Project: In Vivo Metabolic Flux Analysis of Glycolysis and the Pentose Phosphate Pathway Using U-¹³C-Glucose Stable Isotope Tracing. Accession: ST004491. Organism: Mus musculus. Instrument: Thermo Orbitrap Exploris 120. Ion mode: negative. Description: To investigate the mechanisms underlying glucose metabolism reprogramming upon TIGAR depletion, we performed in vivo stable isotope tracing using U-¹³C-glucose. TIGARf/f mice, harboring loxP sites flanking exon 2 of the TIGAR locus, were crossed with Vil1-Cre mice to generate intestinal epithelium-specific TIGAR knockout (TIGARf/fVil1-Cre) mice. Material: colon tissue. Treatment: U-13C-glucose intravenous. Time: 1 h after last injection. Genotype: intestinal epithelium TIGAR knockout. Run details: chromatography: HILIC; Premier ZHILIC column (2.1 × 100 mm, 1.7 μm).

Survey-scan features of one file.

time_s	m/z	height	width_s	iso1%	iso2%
158	204.0481	8.8e5	4	-	-
158	115.0207	8.6e5	3	13	-
158	192.0657	5.4e5	3	-	-
158	74.0239	4.6e5	2	-	-
158	293.0642	4.5e5	2	-	-
158	296.0436	4.0e5	2	-	-
158	202.0414	3.9e5	4	-	-
158	307.0348	2.9e5	3	-	-
158	174.0020	2.5e5	4	-	-
158	173.9626	2.4e5	4	-	-
158	310.0450	2.1e5	4	-	-
158	114.0244	2.1e5	3	-	-
158	118.0309	2.1e5	3	-	-
158	193.0620	2.1e6	2	-	-
158	201.0380	1.3e6	4	-	-
158	293.0335	4.7e5	2	-	-
158	297.0774	4.2e5	2	-	-
158	225.0221	2.1e5	2	-	-
158	129.0194	1.2e6	4	-	-
158	217.0120	3.8e5	3	-	-
158	191.0623	3.6e5	2	-	-
158	252.0184	2.2e5	4	-	-
158	262.0501	2.1e5	4	-	-
158	203.0866	1.4e6	3	-	-
158	201.0709	5.9e5	3	-	-
158	112.0517	4.7e5	4	-	-
158	270.9754	2.8e5	4	-	-
159	173.0092	8.0e5	3	-	-
159	142.9986	7.9e5	2	-	-
159	99.0088	3.5e5	8	-	-
159	256.9858	2.5e5	3	-	-
159	175.0248	1.4e6	2	7	-
159	209.1547	3.7e5	11	-	-
159	115.0037	3.1e5	4	-	-
159	698.3714	2.1e5	3	60	-
160	179.0561	2.6e5	4	-	-
160	208.9859	2.8e5	5	-	-
160	78.9189	3.7e5	3	-	-
160	174.0250	3.4e5	2	-	-
160	80.9168	3.1e5	3	-	-
160	256.0594	3.2e5	6	-	-
161	293.1757	2.6e5	5	-	-
161	172.0183	2.1e5	7	-	-
161	142.9986	8.7e5	3	6	-
161	171.9469	3.7e5	5	13	-
161	247.0460	3.0e5	2	18	-
161	247.0136	2.4e5	9	24	-
161	204.0481	2.9e5	2	-	-
161	171.0275	2.1e5	7	-	-
161	171.0149	1.1e6	5	14	18
161	129.0194	1.1e6	2	-	-
161	231.0361	3.7e5	6	15	19
162	223.0395	5.7e5	2	9	-
162	146.9659	2.4e5	2	-	-
162	222.0983	1.1e6	2	11	-
162	217.0030	1.0e6	4	-	-
162	258.0750	8.4e5	2	9	36
162	116.9286	7.0e5	1	-	-
162	124.9914	6.9e5	1	-	-
163	168.8362	3.5e5	1	-	-
163	116.9286	1.1e6	1	-	-
164	241.0467	2.8e5	2	10	-
164	91.0311	1.0e6	3	-	-
164	142.9986	3.4e5	3	-	-
164	174.0250	2.3e5	1	-	-
164	116.9286	1.1e6	2	-	-
164	429.1362	8.7e5	3	19	5
164	170.8333	7.5e5	12	-	-
164	141.0170	6.8e5	2	-	-
164	402.1173	4.7e5	4	18	32
164	165.8373	2.2e5	4	-	-
165	168.8363	4.7e5	3	-	-
165	136.8917	2.5e5	4	-	-
165	103.0401	1.1e6	3	5	-
165	73.0295	9.2e5	3	3	-
165	85.0043	5.1e5	6	-	-
166	73.0295	8.8e5	1	4	-
166	141.0170	7.0e5	2	-	-
166	91.0311	7.0e5	4	-	-
167	119.9470	2.6e5	3	-	-
167	194.9059	5.7e5	4	-	-
167	313.0267	2.2e5	9	-	-
167	130.0874	3.1e5	7	-	-
167	119.9470	2.8e5	3	-	-
168	116.9286	1.3e6	4	-	-
168	217.0031	1.2e6	7	8	-
168	172.8302	3.6e5	12	-	-
169	134.8947	8.0e5	7	-	-
169	168.8363	4.2e5	3	-	-
169	142.9986	2.7e5	4	-	-
169	141.0170	6.9e5	2	-	-
170	139.9846	8.2e5	1	-	-
170	116.9286	1.3e6	2	-	-
171	112.0517	4.1e5	5	-	-
171	274.0610	2.3e5	4	11	-
171	92.0345	1.9e6	15	-	-
171	340.0864	3.0e5	5	18	15
171	244.9426	2.2e5	4	-	-
171	258.0834	1.8e6	4	6	16
171	243.0180	9.3e5	4	9	5
